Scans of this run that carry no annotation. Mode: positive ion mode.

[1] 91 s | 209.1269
LARGE (>25%): 209.127 | MEDIUM (5-25%): 167.979 185.953 185.990 186.950 | SMALL (<5%): 56.941 58.066 62.027 92.043 100.028 107.076 112.022 187.948 203.964 204.961

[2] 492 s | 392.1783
LARGE (>25%): 346.173 392.178 | MEDIUM (5-25%): 149.024 347.176 | SMALL (<5%): 71.087 150.027 278.110

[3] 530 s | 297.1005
LARGE (>25%): 211.058 271.079 297.100 | MEDIUM (5-25%): 60.975 70.034 92.043 92.938 107.888 109.015 133.065 139.922 201.232 225.074 | SMALL (<5%): 50.919

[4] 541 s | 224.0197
LARGE (>25%): 111.014 113.010 222.025 224.020 | MEDIUM (5-25%): 112.018 | SMALL (<5%): 67.043 80.050 187.033 188.041 189.029 189.045 190.037

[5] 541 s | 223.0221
LARGE (>25%): 111.014 221.021 | SMALL (<5%): 112.018 113.010 187.033 188.042

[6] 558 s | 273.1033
LARGE (>25%): 273.103 | SMALL (<5%): 245.108

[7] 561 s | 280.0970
LARGE (>25%): 219.058 280.097 | MEDIUM (5-25%): 201.047 220.061 | SMALL (<5%): 157.050 158.053

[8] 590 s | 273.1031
LARGE (>25%): 273.103 | SMALL (<5%): 271.088

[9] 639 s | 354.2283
LARGE (>25%): 85.029 221.118 | MEDIUM (5-25%): 57.071 175.112 203.108 222.122 | SMALL (<5%): 86.033 161.096 277.181

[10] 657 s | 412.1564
LARGE (>25%): 384.150 385.154 | MEDIUM (5-25%): 255.092 412.156 | SMALL (<5%): 256.099 273.103 383.142 386.157

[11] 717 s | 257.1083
LARGE (>25%): 257.108 | SMALL (<5%): 92.043

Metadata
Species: Homo sapiens
Acquired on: Q Exactive
Time: 4 h
Treatment: Acetate
Material: cultured cells
Data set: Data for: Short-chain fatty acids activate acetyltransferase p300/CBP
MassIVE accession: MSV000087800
